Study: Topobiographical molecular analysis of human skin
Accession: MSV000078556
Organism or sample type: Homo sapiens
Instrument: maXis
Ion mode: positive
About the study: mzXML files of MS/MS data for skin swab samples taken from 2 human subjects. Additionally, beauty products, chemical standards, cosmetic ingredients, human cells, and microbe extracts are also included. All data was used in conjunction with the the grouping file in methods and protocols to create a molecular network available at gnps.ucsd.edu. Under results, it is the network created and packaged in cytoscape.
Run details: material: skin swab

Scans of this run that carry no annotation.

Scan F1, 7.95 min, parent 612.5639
# m/z	Intensität
595.4757	100
283.1788	17
357.3372	16
596.4794	16
133.0866	15
177.1122	15
372.2343	14
221.1382	14
358.3402	13
371.2271	12

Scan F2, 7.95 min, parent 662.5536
# m/z	Intensität
337.1037	100
422.6893	69
339.1891	57
351.2108	57
660.5359	53
254.1290	49
184.1192	45
620.4288	45
328.2239	41
345.2360	41

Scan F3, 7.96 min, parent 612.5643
# m/z	Intensität
595.4800	100
596.4814	40
177.1111	26
371.2258	20
133.0869	15
313.3088	12
357.3346	11
597.4916	10
221.1388	8
265.1643	7

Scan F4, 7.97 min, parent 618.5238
# m/z	Intensität
616.5528	100
615.5044	95
141.1148	82
498.3898	59
565.2993	59
424.2195	57
471.0113	57
97.1027	55
481.8699	55
597.4787	55

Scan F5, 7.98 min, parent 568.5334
# m/z	Intensität
551.4517	100
552.4560	37
327.2004	26
177.1119	16
133.0857	14
221.1382	13
313.3128	13
357.3356	11
328.2028	6
553.4590	6

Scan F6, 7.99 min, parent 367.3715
# m/z	Intensität
365.1351	100

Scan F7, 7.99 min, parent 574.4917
# m/z	Intensität
135.0867	100
266.1704	75
382.3049	75
267.1542	72
267.1965	72
365.1396	72
528.0071	72
541.9647	72
261.1083	69
349.1827	69

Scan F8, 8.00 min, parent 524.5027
# m/z	Intensität
507.4251	100
508.4251	29
283.1732	22
133.0857	13
313.3093	11
177.1136	9
509.4359	7
357.3340	5
358.3379	4

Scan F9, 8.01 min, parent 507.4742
# m/z	Intensität
427.3395	100
428.3427	43
283.1706	28
133.0851	17
405.3650	10
200.9557	9
122.1056	9
149.1358	9
177.1096	9
221.1379	9

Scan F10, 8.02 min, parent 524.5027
# m/z	Intensität
507.4252	100
508.4293	26
283.1742	18
133.0856	16
313.3086	14
177.1103	11
509.4305	8
357.3356	5
284.1801	4
479.3980	4

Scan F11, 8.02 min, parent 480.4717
# m/z	Intensität
463.3994	100
464.4016	36
239.1487	22
465.4111	12
133.0859	10
177.1117	9
313.3062	7
466.4023	6
240.1570	5
270.2896	5

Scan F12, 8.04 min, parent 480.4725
# m/z	Intensität
463.3987	100
239.1492	35
464.4016	29
133.0856	17
177.1128	11
313.3084	8
465.4077	8
357.3329	7

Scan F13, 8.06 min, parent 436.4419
# m/z	Intensität
419.3728	100
195.1229	43
420.3761	23
133.0865	15
177.1124	13
421.3813	7
313.3107	7
375.3492	5
269.2797	4
151.0958	4

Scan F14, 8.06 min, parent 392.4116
# m/z	Intensität
375.3463	100
151.0969	98
376.3509	22
133.0855	22
134.0893	8
313.3138	8
152.0980	8
377.3425	7
295.2342	6
152.9749	5

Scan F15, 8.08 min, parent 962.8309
# m/z	Intensität
104.0651	100
249.0892	100
149.0947	86
173.1452	86
289.2336	86
414.2294	79
498.3722	75
623.3406	75
181.1099	71
465.3483	71

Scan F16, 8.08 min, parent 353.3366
# m/z	Intensität
313.2863	100
331.3019	86
351.2119	48
284.8376	32
296.2791	31
351.3551	30
101.0369	28
335.3260	28
127.0903	27
229.2025	27

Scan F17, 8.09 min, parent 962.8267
# m/z	Intensität
231.1974	100
289.2331	50
347.2757	48
945.7070	45
187.1098	42
117.0918	40
173.1589	39
115.1072	37
231.1602	37
959.6169	37

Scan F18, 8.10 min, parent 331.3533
# m/z	Intensität
149.0597	100
105.0327	18
150.0651	16
218.8672	5
143.1106	5
329.2044	5
151.0677	4
190.8984	4

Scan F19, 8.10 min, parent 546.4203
# m/z	Intensität
449.3805	100
466.4088	32
450.3855	27
543.3894	23
544.3978	22
451.3932	17
298.2758	16
337.1064	15
125.1321	11
467.4162	10

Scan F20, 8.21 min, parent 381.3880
# m/z	Intensität
147.1146	100
247.2490	81
261.2563	79
91.0517	77
145.1009	73
159.1161	73
255.2108	67
241.1998	65
142.0778	63
179.1820	60

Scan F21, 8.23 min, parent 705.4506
# m/z	Intensität
365.1362	100
585.4327	86
586.4375	34
366.1414	21
243.1128	20
625.4223	17
287.1431	16
702.5887	15
604.4477	13
149.0218	13

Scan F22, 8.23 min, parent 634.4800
# m/z	Intensität
554.4628	100
559.4170	52
537.4354	27
555.4705	26
133.0860	19
556.4688	19
632.5618	13
632.4555	10
554.3240	9
628.9556	9

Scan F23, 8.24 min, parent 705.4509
# m/z	Intensität
585.4294	100
365.1361	71
604.4471	32
586.4336	30
605.4513	26
163.0750	18
142.9426	14
658.4796	12
537.3753	11
625.4277	11

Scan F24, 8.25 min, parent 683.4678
# m/z	Intensität
603.4426	100
604.4462	44
605.4540	14
559.4177	10
366.1361	8
337.0987	7
365.1337	7
599.4792	6
560.4292	5
208.1272	5

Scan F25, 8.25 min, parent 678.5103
# m/z	Intensität
598.4891	100
365.1353	68
603.4423	36
599.4914	35
337.1057	28
581.4644	17
366.1484	12
339.1075	10
600.4888	10
582.4962	9

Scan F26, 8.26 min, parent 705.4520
# m/z	Intensität
365.1351	100
585.4315	42
586.4382	19
366.1371	18
604.4411	14
265.0999	10
163.0713	9
337.1008	8
605.4587	7
703.5493	7

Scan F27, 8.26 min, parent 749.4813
# m/z	Intensität
629.4604	100
630.4653	51
647.4666	38
239.0918	27
649.4736	27
650.4745	21
365.1316	19
670.4927	19
449.3253	18
585.4221	18

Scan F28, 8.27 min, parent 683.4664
# m/z	Intensität
603.4436	100
604.4505	34
366.1427	26
365.1377	14
337.1057	12
367.1460	11
605.4272	9
598.4664	9
269.7242	8
117.0937	7

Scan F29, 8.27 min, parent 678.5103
# m/z	Intensität
365.1344	100
337.1045	80
598.4879	54
366.1385	43
599.4897	25
338.1142	21
603.4427	20
581.4709	15
600.4998	13
582.4666	10

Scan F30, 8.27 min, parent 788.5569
# m/z	Intensität
691.4965	100
692.5000	46
184.0758	15
673.4892	15
693.4965	11
265.1007	11
255.1567	9
233.0673	9
705.3819	9
227.1328	8

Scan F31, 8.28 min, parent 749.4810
# m/z	Intensität
629.4587	100
630.4604	47
647.4637	26
649.4719	26
648.4696	25
231.1976	23
173.1547	19
309.1259	18
631.4741	17
621.0704	16

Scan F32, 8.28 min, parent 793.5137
# m/z	Intensität
673.4830	100
674.4882	47
693.4993	36
692.4866	33
283.1030	32
337.1012	28
691.4953	28
542.3806	27
689.4775	25
310.1345	24

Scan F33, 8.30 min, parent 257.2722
# m/z	Intensität
229.2166	100
230.2203	47
163.0742	42
247.2278	33
103.0748	29
131.1058	14
211.2039	13
110.1075	10
214.1597	9
97.0967	9

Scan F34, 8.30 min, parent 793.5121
# m/z	Intensität
673.4891	100
674.4870	63
791.5806	41
692.4902	34
675.5038	24
689.4693	24
692.5040	23
691.4855	22
337.1027	20
309.2730	19

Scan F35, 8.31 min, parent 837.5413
# m/z	Intensität
717.5131	100
736.5255	39
718.5139	23
140.0774	20
202.1046	20
757.5659	20
719.5099	18
309.1367	17
289.2063	16
737.5417	16

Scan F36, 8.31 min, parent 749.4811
# m/z	Intensität
629.4561	100
630.4554	46
173.1541	41
214.1562	41
327.7915	38
332.9596	38
276.1429	32
292.2133	32
175.1313	30
121.0927	29

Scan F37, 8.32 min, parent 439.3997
# m/z	Intensität
255.2268	100
149.0976	98
247.1972	91
149.0576	73
105.0333	69
162.1359	67
422.2886	60
150.1014	53
123.1162	51
133.1039	51

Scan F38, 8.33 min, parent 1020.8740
# m/z	Intensität
289.2355	100
909.4661	91
174.1565	74
657.8519	74
337.1046	71
173.1532	68
232.1891	68
384.6838	68
301.7836	65
332.9197	65

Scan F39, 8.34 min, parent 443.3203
# m/z	Intensität
441.3339	100
440.3634	39
441.2900	24
427.3565	22
274.1705	18
283.2254	16
423.3801	16
98.0552	14
131.0841	14
151.1140	14

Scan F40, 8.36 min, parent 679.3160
# m/z	Intensität
365.1342	100
337.1032	66
366.1394	32
338.1041	23
368.1484	7
137.0629	7
244.1493	7
108.0930	6
577.3802	6
211.0432	6

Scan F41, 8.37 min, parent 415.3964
# m/z	Intensität
145.1013	100
397.3526	86
97.1066	58
232.2104	58
263.9951	58
123.1141	53
141.0700	53
143.0821	53
221.1942	53
178.1333	51

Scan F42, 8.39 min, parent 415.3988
# m/z	Intensität
111.1155	100
380.3518	100
146.1209	91
197.2357	91
247.1409	91
139.1119	87
159.1170	87
175.1524	87
184.8916	87
255.2077	83

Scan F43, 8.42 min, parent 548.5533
# m/z	Intensität
300.2865	100
282.2836	89
337.0970	78
528.9852	73
227.1659	62
293.2578	62
536.9999	62
277.2298	59
392.2118	59
545.3860	59

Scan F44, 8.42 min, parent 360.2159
# m/z	Intensität
163.0755	100
105.0333	42
164.0774	19
106.0373	5

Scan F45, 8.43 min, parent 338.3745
# m/z	Intensität
321.3151	100
303.3047	66
233.2254	60
212.2027	54
184.1663	44
163.1481	42
107.0907	37
149.1371	35
97.1026	34
269.2708	31

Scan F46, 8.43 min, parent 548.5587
# m/z	Intensität
300.2878	100
264.2662	84
337.1035	78
301.2983	60
149.0654	56
211.1991	56
289.2334	56
510.4825	56
277.1781	51
365.1357	51

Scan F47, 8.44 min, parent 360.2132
# m/z	Intensität
163.0756	100
105.0325	32
164.0773	20
106.0390	7
97.0595	4

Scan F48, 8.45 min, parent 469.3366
# m/z	Intensität
153.0923	100
147.1177	60
421.3535	57
150.0625	55
316.1505	55
315.2921	52
345.9345	50
451.3535	50
137.0908	48
191.0303	48

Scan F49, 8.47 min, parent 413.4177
# m/z	Intensität
395.3661	100
411.3605	46
396.3729	30
145.1005	29
105.0684	27
173.1308	26
159.1169	25
353.3094	23
133.1014	19
144.0915	18

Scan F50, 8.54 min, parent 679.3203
# m/z	Intensität
365.1339	100
337.1043	58
366.1391	32
338.1038	22
367.1404	10
339.1112	9
452.3679	7
502.4061	7
111.0778	6
360.2510	6

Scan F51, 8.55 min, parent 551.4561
# m/z	Intensität
539.9127	100
548.9254	79
540.4148	78
173.1560	70
548.4228	70
115.1098	65
337.1018	52
542.3867	51
269.7148	49
542.8924	43

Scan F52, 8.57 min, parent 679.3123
# m/z	Intensität
365.1347	100
337.1044	50
366.1372	22
338.1085	19
367.1382	13
677.4654	7
133.0721	6
676.5742	6
548.4175	6
133.1019	5

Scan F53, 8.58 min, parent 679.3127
# m/z	Intensität
365.1346	100
337.1039	57
366.1377	18
338.1095	11
367.1440	9
676.4830	6
121.0642	6
159.0818	6
482.8871	6
276.1462	5

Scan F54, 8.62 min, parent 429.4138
# m/z	Intensität
163.1044	100
427.3006	84
215.0656	63
331.2891	63
145.1060	60
119.0881	58
146.9754	58
247.2347	58
287.2754	58
310.9257	58

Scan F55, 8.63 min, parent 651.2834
# m/z	Intensität
337.1042	100
338.1062	33
261.1104	14
97.8643	8
134.1109	8
548.7017	8
339.1160	7
637.6109	7
549.3400	7
340.1032	6

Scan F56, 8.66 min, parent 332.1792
# m/z	Intensität
149.0599	100
150.0626	21
105.0329	17

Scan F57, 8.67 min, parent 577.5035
# m/z	Intensität
337.1067	100
365.1346	99
568.9310	89
569.4353	87
261.1123	73
571.9146	59
338.1071	55
366.1409	52
569.9435	47
575.4039	41

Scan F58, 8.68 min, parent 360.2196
# m/z	Intensität
163.0755	100
105.0326	41
164.0790	16
162.8684	4
110.8494	4

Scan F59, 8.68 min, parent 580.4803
# m/z	Intensität
577.9459	100
568.9352	60
578.4454	52
577.4515	43
173.1563	34
571.9017	30
571.4072	30
365.1318	26
269.7165	24
174.1547	23

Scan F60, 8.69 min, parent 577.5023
# m/z	Intensität
568.9365	100
337.1006	40
569.4359	40
571.4064	34
365.1350	33
173.1499	26
575.4413	23
261.1073	22
569.9274	21
571.9188	20

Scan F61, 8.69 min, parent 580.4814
# m/z	Intensität
577.9451	100
577.4394	97
578.4435	64
569.9347	57
569.4324	54
568.9266	42
571.4119	36
572.4032	33
570.4362	31
173.1516	27

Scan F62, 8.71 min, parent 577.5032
# m/z	Intensität
568.9321	100
569.4348	61
337.1036	36
173.1528	29
365.1332	28
571.4081	26
115.1115	24
569.9349	22
261.1122	21
571.9085	20

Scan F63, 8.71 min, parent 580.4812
# m/z	Intensität
577.9454	100
577.4457	54
578.4470	43
569.4312	37
568.9292	28
571.4106	23
571.9139	21
115.1123	19
173.1551	19
570.4409	15

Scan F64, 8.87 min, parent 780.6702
# m/z	Intensität
365.1362	100
366.1430	23
337.1082	17
173.1547	12
233.1717	11
231.1977	8
776.5551	8
249.2113	7
430.1122	7
243.1747	7

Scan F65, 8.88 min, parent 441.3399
# m/z	Intensität
239.1497	100
396.0207	68
209.8892	62
328.1731	54
127.1104	51
424.3729	46

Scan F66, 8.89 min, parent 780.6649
# m/z	Intensität
365.1356	100
115.1139	19
366.1407	17
255.2234	17
605.5403	12
261.1113	11
779.1036	11
251.9306	10
337.1212	10
753.2646	10

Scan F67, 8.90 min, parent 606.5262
# m/z	Intensität
597.9557	100
173.1529	48
598.9550	43
600.4329	43
598.4547	33
117.0904	23
365.1375	23
600.9343	22
231.1945	18
269.7176	18

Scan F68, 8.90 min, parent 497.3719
# m/z	Intensität
175.0130	100
150.0600	90
240.0316	70
368.3342	70
107.9670	63
133.0882	60
254.2525	60
413.7922	58
429.9186	58
454.8896	58

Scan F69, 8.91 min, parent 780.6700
# m/z	Intensität
365.1342	100
366.1393	17
173.1547	8
233.1731	7
778.6769	6
737.4849	5
174.1591	5
405.3621	5
466.1605	5
270.2145	4

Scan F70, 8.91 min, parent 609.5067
# m/z	Intensität
606.4677	100
606.9691	80
607.4730	53
597.9509	28
600.4319	28
173.1527	27
598.4538	24
598.9611	20
600.9348	14
607.9753	14

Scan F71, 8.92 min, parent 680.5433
# m/z	Intensität
365.1361	100
337.1049	75
663.4557	35
439.2036	28
366.1394	26
383.1405	21
664.4581	19
327.0787	17
261.1083	12
495.2644	11

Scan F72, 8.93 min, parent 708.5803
# m/z	Intensität
365.1352	100
663.4524	31
439.1988	29
366.1390	27
664.4557	22
327.0760	15
383.1397	12
495.2648	11
337.1107	11
367.1508	10

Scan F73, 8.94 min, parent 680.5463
# m/z	Intensität
365.1372	100
663.4566	77
337.1047	73
664.4573	37
327.0771	36
383.1412	34
439.2037	33
338.1052	26
366.1388	22
665.4629	19

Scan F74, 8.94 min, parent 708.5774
# m/z	Intensität
365.1350	100
366.1393	27
663.4529	24
327.0787	19
495.2636	18
383.1379	18
439.2065	15
367.1447	15
440.2073	11
496.2589	10

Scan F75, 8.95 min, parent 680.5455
# m/z	Intensität
365.1361	100
663.4529	94
439.2004	51
383.1431	48
664.4564	45
337.1052	44
327.0785	35
366.1386	33
665.4600	18
495.2622	18

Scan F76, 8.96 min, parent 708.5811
# m/z	Intensität
365.1355	100
663.4489	22
439.2067	19
366.1389	16
664.4636	12
328.0824	7
440.2104	7
181.1126	6
383.1410	5
661.4628	5

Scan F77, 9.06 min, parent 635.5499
# m/z	Intensität
627.4830	100
626.9744	88
633.5397	59
269.7244	58
117.0895	42
618.4523	42
633.4627	42
115.1130	41
617.4545	39
283.2489	36

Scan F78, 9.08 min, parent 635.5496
# m/z	Intensität
626.9710	100
627.4711	51
173.1504	46
627.9722	36
633.4227	35
337.1012	20
327.7573	19
628.4711	19
629.9503	19
629.4536	17

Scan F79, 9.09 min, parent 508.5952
# m/z	Intensität
337.1034	100
256.2642	90
484.3476	48
120.9899	46
239.1360	46
257.2708	44
337.8719	42
483.8139	42
491.4492	42
239.2313	40

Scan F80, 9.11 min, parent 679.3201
# m/z	Intensität
365.1369	100
337.1041	56
366.1389	21
663.4620	6
283.2667	6

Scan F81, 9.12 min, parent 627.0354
# m/z	Intensität
173.1538	100
231.1931	76
298.7405	64
625.1359	43
624.4664	41
241.2035	40
624.5591	39
214.1526	37
291.2157	36
115.1123	34

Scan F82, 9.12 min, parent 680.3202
# m/z	Intensität
365.1362	100
337.1059	54
366.1389	30
338.1079	11
663.4506	9
367.1417	6
664.4454	5
383.1375	5

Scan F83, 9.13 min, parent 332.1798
# m/z	Intensität
149.0592	100
105.0344	17
150.0635	14
155.1071	4

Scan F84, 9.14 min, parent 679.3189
# m/z	Intensität
365.1348	100
337.1049	45
366.1379	17
338.1074	7
383.1371	5
663.4623	4

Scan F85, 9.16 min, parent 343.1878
# m/z	Intensität
163.0750	100
105.0333	39
164.0780	30
169.1211	8
123.1094	7
204.9722	7
106.0376	6
249.1671	6
113.0963	6
216.9267	6

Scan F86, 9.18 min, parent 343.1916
# m/z	Intensität
163.0748	100
105.0348	42
164.0835	14
106.0357	11
113.0605	8
107.9692	7
127.1126	6
141.1147	6
188.0682	6
261.1145	6

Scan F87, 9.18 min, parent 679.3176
# m/z	Intensität
365.1361	100
337.1042	91
366.1365	24
338.1065	15
663.4432	8
367.1432	5
664.4542	5
327.0681	5
537.2991	5
677.5258	5

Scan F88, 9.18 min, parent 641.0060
# m/z	Intensität
638.4667	100
637.9661	84
638.9684	57
243.1753	25
272.1954	11
629.9501	9
365.1326	9
639.4680	8
173.1518	8
387.2645	7

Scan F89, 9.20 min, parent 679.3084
# m/z	Intensität
365.1353	100
337.1056	52
366.1388	24
338.1085	10
367.1411	4

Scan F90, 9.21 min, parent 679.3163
# m/z	Intensität
365.1354	100
337.1052	56
366.1411	25
338.1060	12
367.1441	4
339.1150	4

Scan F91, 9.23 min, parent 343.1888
# m/z	Intensität
163.0758	100
105.0338	34
164.0772	21
261.1106	8
327.2159	6
299.1987	6
221.0316	5
187.0690	5
302.1741	5
105.9968	5

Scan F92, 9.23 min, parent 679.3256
# m/z	Intensität
365.1364	100
337.1036	46
366.1382	18
338.1059	10

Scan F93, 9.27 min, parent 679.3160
# m/z	Intensität
365.1364	100
337.1038	58
366.1386	24
338.1081	16
367.1411	7

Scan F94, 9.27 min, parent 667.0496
# m/z	Intensität
664.5078	100
665.0069	81
665.5116	70
173.1561	43
656.4987	28
365.1424	28
655.9879	21
117.0903	18
149.1358	18
233.1760	16

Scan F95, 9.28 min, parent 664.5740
# m/z	Intensität
115.1113	100
495.2695	88
655.9936	88
231.1994	66
479.2414	66
656.4916	62
157.1193	59
133.0905	57
269.7245	52
657.0068	52

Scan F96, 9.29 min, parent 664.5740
# m/z	Intensität
115.1121	100
655.9974	93
656.4938	81
656.9939	50
233.1689	33
175.1354	33
272.1925	29
658.4734	29
173.1520	27
658.9695	24

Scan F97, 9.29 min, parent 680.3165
# m/z	Intensität
365.1357	100
337.1040	74
366.1384	33
338.1087	15
367.1387	5
383.1507	5
678.4431	4

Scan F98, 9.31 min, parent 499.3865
# m/z	Intensität
496.3935	100
154.8573	93
251.2342	77
143.0680	73
458.8152	73
247.1695	70
496.8293	67
226.9536	63
277.9273	63
497.3920	63

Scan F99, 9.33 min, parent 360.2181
# m/z	Intensität
163.0758	100
105.0333	32
164.0781	18
106.0366	4

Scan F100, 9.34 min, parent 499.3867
# m/z	Intensität
261.1078	100
365.1413	47
497.8708	46
415.2620	42
497.2632	42
225.1239	40
483.3553	40
384.7388	39
132.9828	37
338.1025	37
